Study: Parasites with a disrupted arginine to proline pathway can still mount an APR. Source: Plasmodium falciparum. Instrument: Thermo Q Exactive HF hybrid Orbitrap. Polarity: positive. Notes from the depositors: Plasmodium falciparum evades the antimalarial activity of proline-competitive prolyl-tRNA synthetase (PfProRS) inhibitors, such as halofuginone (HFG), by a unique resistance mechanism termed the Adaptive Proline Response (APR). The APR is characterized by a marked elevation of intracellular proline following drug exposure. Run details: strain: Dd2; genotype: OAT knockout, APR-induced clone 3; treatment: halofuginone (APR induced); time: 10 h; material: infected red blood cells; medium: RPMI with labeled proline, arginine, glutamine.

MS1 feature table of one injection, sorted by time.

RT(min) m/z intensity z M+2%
1.73 149.023 1.6e6 - -
1.73 72.703 6.5e5 - -
1.73 447.346 6.1e5 1 -
1.73 371.315 5.9e5 1 -
1.73 70.810 5.3e5 - -
1.73 391.284 2.9e6 1 3
1.73 546.400 9.4e5 - -
1.73 172.115 1.1e6 - -
1.73 72.702 8.8e5 - -
1.73 159.065 7.4e5 - -
1.73 409.183 6.5e5 1 19
1.74 381.299 4.2e5 1 -
1.75 383.330 1.1e6 - -
1.75 171.138 9.7e5 - -
1.75 363.252 4.3e5 1 -
1.76 149.023 1.7e6 1 -
1.76 384.334 4.1e5 - -
1.77 172.115 1.4e6 - -
1.79 251.047 5.1e5 1 -
1.79 425.305 4.4e5 1 -
1.79 313.143 7.3e5 1 -
1.79 279.159 4.7e5 1 -
1.80 102.128 1.9e6 - -
1.80 74.096 1.2e6 - -
1.80 530.442 5.5e5 - -
1.80 329.153 4.6e5 1 -
1.80 163.075 1.6e6 1 -
1.80 528.426 1.1e6 1 -
1.80 502.410 9.4e5 - -
1.80 343.153 5.1e5 - -
1.80 321.166 5.0e5 1 -
1.80 713.655 4.7e5 1 -
1.82 116.053 5.0e5 - -
1.82 512.301 1.3e6 1 7
1.82 546.285 7.9e5 1 9
1.82 325.237 5.6e5 1 -
1.83 657.592 2.2e6 1 11
1.83 531.408 1.6e6 1 5
1.83 447.383 9.1e5 1 -
1.83 683.607 5.1e5 1 -
1.83 229.143 5.1e5 1 -
1.83 478.316 4.1e5 1 -
1.83 730.681 9.8e5 1 14
1.83 707.605 5.6e5 1 -
1.83 636.556 4.9e5 - -
1.84 149.096 8.2e5 - -
1.85 638.572 7.7e5 1 -
1.85 612.555 5.8e5 1 -
1.85 250.988 1.5e6 - -
1.85 223.988 1.2e6 1 -
1.85 270.279 7.2e5 1 -
1.85 313.273 6.1e5 - -
1.85 699.603 5.2e5 1 -
1.85 438.227 4.0e5 - -
1.86 421.317 5.9e5 - -
1.87 393.286 1.3e6 1 -
1.87 376.259 5.3e5 - -
1.87 729.650 4.6e5 1 16
1.87 277.128 3.0e6 1 -
1.87 449.148 1.6e6 1 -
1.87 522.238 8.3e5 1 -
1.87 294.154 4.3e5 1 -
1.88 203.091 1.1e6 - -
1.88 157.050 9.5e5 1 -
1.89 77.956 8.4e5 - -
1.90 198.185 3.3e6 - -
1.90 196.170 2.6e6 - -
1.90 723.600 7.2e5 1 12
1.90 329.149 5.8e5 - -
1.91 267.172 2.8e6 1 -
1.91 277.128 2.4e6 - -
1.91 649.632 2.3e6 - -
1.91 746.676 1.5e6 1 13
1.91 77.956 1.3e6 - -
1.91 98.984 1.0e6 - -
1.91 77.957 7.8e5 - -
1.91 78.068 6.2e5 - -
1.91 650.644 4.1e5 1 -
1.91 284.294 4.0e5 1 -
1.91 211.109 5.7e5 - -
1.92 125.090 1.5e6 - -
1.92 646.613 2.6e6 1 -
1.92 630.618 1.8e6 1 10
1.92 628.602 1.0e6 1 -
1.92 622.613 8.4e5 1 -
1.92 156.138 7.9e5 1 -
1.92 174.149 6.1e5 - -
1.92 620.597 5.9e5 1 -
1.93 257.057 4.1e5 - -
1.94 119.086 8.0e5 - -
1.94 401.341 6.8e5 1 -
1.94 178.086 6.2e5 1 -
1.94 210.112 5.4e5 - -
1.94 417.336 4.3e5 1 -
1.94 568.566 6.9e5 1 -
1.94 566.550 6.7e5 1 -
1.94 182.154 4.1e5 - -
1.95 538.519 3.0e6 1 -
1.95 135.080 1.9e6 - -
1.95 520.509 1.8e6 1 -
1.95 186.222 1.0e6 - -
1.95 375.154 6.1e5 - -
1.97 107.086 1.4e6 - -
1.97 269.128 9.5e5 - -
1.97 158.027 1.2e6 - -
1.97 239.128 7.1e5 1 -
1.98 103.801 1.1e6 - -
1.98 91.054 1.6e6 1 -
1.98 637.623 8.4e5 1 11
1.98 163.075 7.9e5 1 -
1.98 397.200 2.2e6 1 -
1.98 295.117 2.0e6 1 -
1.98 107.086 1.8e6 1 -
1.98 125.090 1.6e6 - -
1.98 133.065 9.3e5 - -
1.98 118.065 8.9e5 - -
1.98 488.300 8.9e5 1 -
1.98 108.058 7.8e5 - -
1.98 108.059 6.5e5 - -
1.98 105.070 4.2e5 - -
1.99 74.096 1.3e6 - -
2.00 103.801 1.1e6 - -
2.00 91.054 1.6e6 - -
2.00 107.086 1.4e6 - -
2.01 100.076 2.9e6 - -
2.01 228.196 1.3e6 - -
2.01 415.198 1.0e6 - -
2.01 244.191 8.8e5 - -
2.01 404.219 8.8e5 1 -
2.02 102.128 2.0e6 - -
2.02 226.180 1.8e6 1 -
2.02 432.248 7.8e5 1 -
2.02 420.347 4.4e5 1 -
2.02 247.227 9.0e5 1 -
2.03 432.251 9.2e5 - -
2.04 192.138 3.4e6 1 -
2.04 338.092 9.0e5 - -
2.04 284.294 7.2e5 1 -
2.04 280.022 4.3e5 - -
2.05 283.050 7.8e5 - -
2.05 501.989 7.4e5 - -
2.05 223.976 7.7e5 - -
2.05 266.001 5.5e5 - -
2.05 350.326 4.4e5 1 -
2.06 429.190 3.5e6 1 5
2.06 196.170 3.5e6 - -
2.06 237.992 1.2e6 - -
2.06 474.248 9.8e5 1 -
2.06 256.118 9.7e5 1 -
2.06 354.336 6.8e5 - -
2.06 390.313 4.0e5 - -
2.06 352.320 1.1e6 1 -
2.06 717.613 1.0e6 1 16
2.06 228.232 7.2e5 1 -
2.06 224.092 5.9e5 - -
2.07 249.206 9.4e5 1 -
2.07 100.076 3.3e6 - -
2.07 277.201 1.2e6 1 -
2.07 171.138 9.6e5 1 -
2.07 294.227 9.6e5 1 -
2.07 336.310 8.6e5 1 -
2.07 319.284 4.9e5 1 -
2.08 462.212 1.9e6 1 -
2.08 445.185 1.8e6 1 -
2.08 225.148 8.2e5 1 -
2.08 307.247 4.0e5 - -
2.08 256.263 4.2e5 - -
2.09 75.737 4.5e5 - -
2.09 305.268 4.4e5 - -
2.09 169.086 4.3e5 - -
2.09 291.253 1.5e6 1 -
2.09 308.279 1.3e6 1 -
2.09 109.101 7.0e5 - -
2.09 183.113 5.5e5 - -
2.09 221.138 4.3e5 - -
2.09 322.295 4.1e5 1 -
2.09 279.180 5.9e5 - -
2.09 233.175 5.3e5 - -
2.09 200.201 4.5e5 - -
2.10 195.088 2.2e6 1 -
2.10 293.196 9.4e5 1 -
2.10 101.060 9.0e5 - -
2.10 235.190 7.2e5 - -
2.10 235.154 7.2e5 - -
2.10 476.264 6.9e5 1 -
2.10 336.326 6.5e5 1 -
2.10 380.337 5.7e5 - -
2.10 394.352 5.6e5 1 -
2.10 166.086 5.3e5 - -
2.10 438.378 5.2e5 1 -
2.10 368.264 5.1e5 - -
2.10 361.175 4.9e5 - -
2.10 558.244 4.2e5 - -
2.10 300.289 3.3e6 1 -
2.10 448.233 2.8e6 1 -
2.10 255.113 2.6e6 1 -
2.10 431.206 2.4e6 1 -
2.10 315.134 2.3e6 1 -
2.10 279.093 2.2e6 1 -
2.10 328.321 2.2e6 1 -
